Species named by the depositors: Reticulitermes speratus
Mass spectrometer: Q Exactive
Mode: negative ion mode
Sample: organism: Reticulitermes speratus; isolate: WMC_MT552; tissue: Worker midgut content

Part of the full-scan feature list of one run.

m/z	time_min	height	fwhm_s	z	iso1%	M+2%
386.8607	29.50	1.4e4	37	-	-	-
614.8282	29.53	1.7e4	93	-	-	-
308.9608	29.53	1.5e4	33	-	-	-
484.8700	29.56	2.0e4	45	-	-	-
309.8567	29.56	1.8e4	38	-	-	-
376.9229	29.62	1.4e4	48	-	-	-
547.1539	29.62	1.4e4	88	-	-	-
807.5024	29.70	2.7e4	12	-	-	-
566.7735	29.70	1.5e4	20	-	-	-
402.8347	29.70	1.4e4	42	-	-	-
425.8418	29.73	2.1e4	26	-	-	-
290.9340	29.76	1.4e4	89	-	-	-
463.3280	29.79	3.9e4	18	-	-	-
266.9684	29.79	1.4e4	111	-	-	-
343.1242	29.84	1.4e4	24	-	-	-
748.5142	29.87	3.7e4	19	1	49	-
391.8519	29.87	2.9e4	481	-	-	-
909.5354	29.87	2.1e4	10	-	-	-
374.8460	29.90	1.6e4	9	-	-	-
316.9477	29.93	3.1e4	181	-	-	-
490.8094	29.96	1.4e4	25	-	-	-
463.8964	29.99	1.4e4	54	-	-	-
294.9462	30.01	1.6e4	46	-	-	-
348.8592	30.04	4.2e4	7	-	-	-
416.8462	30.04	3.7e4	30	-	-	-
432.8204	30.04	2.9e4	12	-	-	-
520.7765	30.04	1.8e4	19	-	-	-
429.8767	30.04	1.6e4	94	-	-	-
257.9132	30.04	1.5e4	96	-	-	-
351.9418	30.04	1.5e4	143	-	-	-
271.9214	30.04	1.4e4	59	-	-	-
445.8328	30.04	1.4e4	62	-	-	-
788.5094	30.07	1.8e4	27	-	-	-
807.5040	30.10	2.1e4	15	-	-	-
461.8064	30.10	1.4e4	40	-	-	-
389.8732	30.13	1.4e4	16	-	-	-
539.8238	30.15	2.3e4	64	-	-	-
420.9858	30.15	1.6e4	17	-	-	-
556.7966	30.15	1.5e4	51	-	-	-
526.8473	30.15	1.4e4	91	-	-	-
342.1175	30.18	2.4e4	42	-	-	-
315.0501	30.18	1.7e4	103	-	-	-
411.8819	30.21	1.5e4	116	-	-	-
374.8957	30.21	1.4e4	45	-	-	-
400.9088	30.23	2.4e4	155	-	-	-
434.8928	30.23	1.6e4	100	-	-	-
348.8698	30.23	1.5e4	52	-	-	-
761.5460	30.26	2.5e4	13	1	50	-
469.7806	30.29	3.5e4	10	-	-	-
309.8567	30.29	1.9e4	25	-	-	-
273.8931	30.29	1.6e4	294	-	-	-
876.5615	30.32	1.7e4	13	-	-	-
598.8549	30.32	1.6e4	15	-	-	-
955.9886	30.32	1.5e4	12	-	-	-
283.9293	30.32	1.4e4	137	-	-	-
693.4718	30.32	1.4e4	8	-	-	-
369.3370	30.37	2.1e4	14	-	-	-
490.8096	30.40	1.4e4	27	-	-	-
511.8184	30.43	1.5e4	59	-	-	-
414.8605	30.46	1.8e4	45	-	-	-
542.8224	30.46	1.7e4	148	-	-	-
728.4488	30.49	1.9e4	9	-	-	-
576.8612	30.49	1.6e4	13	-	-	-
703.2621	30.52	1.6e4	79	-	-	-
309.8602	30.55	1.5e4	24	-	-	-
445.8330	30.63	1.5e4	47	-	-	-
557.8331	30.66	1.5e4	17	-	-	-
533.8068	30.68	2.6e4	16	-	-	-
608.8108	30.68	2.1e4	157	-	-	-
310.8576	30.68	1.4e4	48	-	-	-
264.8738	30.70	1.7e4	62	-	-	-
473.8366	30.70	1.6e4	30	-	-	-
555.7980	30.70	1.4e4	40	-	-	-
257.9594	30.76	1.5e4	22	-	-	-
733.5504	30.79	1.6e4	20	-	-	-
686.4758	30.82	3.8e4	11	1	38	-
349.9445	30.85	2.5e4	62	-	-	-
917.4792	30.85	2.3e4	9	-	-	-
901.5055	30.88	2.9e4	10	1	50	-
762.5279	30.88	1.4e4	14	-	-	-
617.5025	30.91	1.6e4	14	-	-	-
624.7840	30.99	1.6e4	28	-	-	-
443.8647	31.02	1.5e4	15	-	-	-
343.8939	31.02	1.4e4	78	-	-	-
759.4695	31.05	1.5e4	11	-	-	-
357.0609	31.08	1.4e4	62	-	-	-
967.4955	31.12	3.0e4	10	-	-	-
257.9932	31.15	1.5e4	77	-	-	-
813.5384	31.19	2.9e4	16	1	59	-
243.8797	31.19	1.5e4	94	-	-	-
473.8363	31.19	1.4e4	16	-	-	-
989.4918	31.22	4.2e4	12	-	-	-
1011.4804	31.22	3.7e4	12	1	40	-
829.5110	31.22	3.2e4	16	-	-	-
469.7807	31.22	3.0e4	12	-	-	-
1004.4579	31.22	3.0e4	8	-	-	-
959.4580	31.22	2.4e4	8	-	-	-
557.8336	31.22	2.2e4	23	-	-	-
434.8716	31.22	1.6e4	40	-	-	-
995.5073	31.25	2.4e4	14	1	76	-
629.5021	31.28	2.7e4	21	1	52	-
758.5422	31.28	2.1e4	10	-	-	-
348.8699	31.28	1.4e4	77	-	-	-
437.9894	31.28	1.4e4	88	-	-	-
878.5756	31.35	4.0e4	19	1	71	-
445.8323	31.35	1.4e4	96	-	-	-
743.4964	31.41	3.4e4	9	-	-	-
759.4692	31.41	2.3e4	7	-	-	-
309.8582	31.41	1.8e4	11	-	-	-
852.5621	31.44	1.6e4	12	-	-	-
745.5030	31.47	3.8e4	10	1	52	-
458.8601	31.47	2.0e4	11	-	-	-
468.8229	31.50	1.5e4	29	-	-	-
278.9872	31.50	1.4e4	135	-	-	-
657.4981	31.58	1.7e4	11	-	-	-
614.8276	31.58	1.5e4	27	-	-	-
392.8694	31.61	1.4e4	105	-	-	-
847.5339	31.64	3.5e4	18	1	51	-
750.5291	31.64	2.0e4	11	-	-	-
257.9594	31.64	1.6e4	89	-	-	-
411.8816	31.67	1.5e4	35	-	-	-
785.5163	31.67	1.5e4	45	-	-	-
894.5475	31.71	2.8e4	17	-	-	-
725.4644	31.71	1.8e4	13	-	-	-
709.4903	31.74	3.1e4	16	-	-	-
883.5337	31.74	2.2e4	15	-	-	-
674.4767	31.77	4.0e4	13	-	-	-
784.5130	31.77	2.6e4	31	-	-	-
910.5202	31.77	2.1e4	11	-	-	-
492.8557	31.77	1.5e4	27	-	-	-
454.8922	31.77	1.4e4	128	-	-	-
771.5186	31.80	2.7e4	13	-	-	-
411.9528	31.80	1.6e4	42	-	-	-
850.5602	31.83	2.5e4	29	1	60	-
500.8439	31.83	2.2e4	125	-	-	-
852.5729	31.83	1.9e4	9	-	-	-
357.8541	31.83	1.4e4	198	-	-	-
496.1568	31.83	1.4e4	84	-	-	-
607.8106	31.83	1.4e4	24	-	-	-
712.4919	31.86	3.9e4	11	-	-	-
768.5182	31.86	3.5e4	11	-	-	-
648.3878	31.86	3.1e4	15	-	-	-
788.5442	31.86	3.0e4	11	-	-	-
858.5115	31.86	1.9e4	13	-	-	-
632.3929	31.89	2.0e4	15	-	-	-
289.9376	31.89	1.6e4	161	-	-	-
430.8854	31.89	1.4e4	148	-	-	-
271.9214	31.92	1.8e4	48	-	-	-
703.2616	31.92	1.7e4	71	-	-	-
591.3293	31.92	1.4e4	8	-	-	-
361.8894	31.96	4.2e4	18	-	-	-
348.8591	31.96	4.1e4	9	-	-	-
432.8203	31.96	3.6e4	14	-	-	-
482.8111	31.96	3.3e4	18	-	-	-
350.8581	31.96	3.3e4	14	-	-	-
507.8003	31.96	1.7e4	55	-	-	-
520.7762	31.96	1.5e4	51	-	-	-
412.8515	31.96	1.4e4	61	-	-	-
742.5475	32.00	2.8e4	16	-	-	-
700.4925	32.00	2.7e4	17	1	34	-
439.8158	32.00	1.4e4	18	-	-	-
421.8418	32.00	1.4e4	43	-	-	-
457.8617	32.00	1.4e4	42	-	-	-
409.8674	32.03	2.5e4	128	-	-	-
341.8800	32.03	2.4e4	67	-	-	-
760.5576	32.06	3.4e4	10	-	-	-
601.7941	32.06	1.8e4	38	-	-	-
355.1008	32.06	1.7e4	43	-	-	-
816.5577	32.10	2.3e4	17	-	-	-
899.5126	32.10	1.8e4	21	-	-	-
546.8402	32.14	3.3e4	438	-	-	-
601.3080	32.14	2.1e4	28	-	-	-
585.8197	32.14	1.6e4	88	-	-	-
480.8518	32.14	1.5e4	39	-	-	-
420.9856	32.14	1.4e4	41	-	-	-
416.8826	32.17	2.5e4	87	-	-	-
814.5604	32.23	2.2e4	18	-	-	-
737.5371	32.23	1.9e4	18	-	-	-
437.8582	32.23	1.5e4	37	-	-	-
437.9893	32.23	1.5e4	60	-	-	-
224.9649	32.27	1.4e4	94	-	-	-
806.4937	32.30	3.9e4	12	1	61	-
822.4685	32.30	2.9e4	10	-	-	-
422.9439	32.30	1.4e4	52	-	-	-
759.5650	32.37	3.0e4	20	-	-	-
649.3909	32.37	1.5e4	14	-	-	-
492.8052	32.37	1.4e4	24	-	-	-
343.8939	32.43	1.5e4	69	-	-	-
903.5199	32.47	2.4e4	10	-	-	-
858.5104	32.47	2.1e4	17	-	-	-
760.5685	32.47	1.6e4	14	-	-	-
766.5163	32.47	1.6e4	25	-	-	-
874.4837	32.47	1.4e4	14	-	-	-
429.8763	32.50	1.4e4	54	-	-	-
432.8563	32.53	2.5e4	215	-	-	-
655.5178	32.56	2.0e4	10	-	-	-
772.4538	32.59	3.0e4	11	-	-	-
789.5760	32.59	2.8e4	15	-	-	-
662.4759	32.62	2.4e4	11	-	-	-
448.8307	32.62	1.5e4	185	-	-	-
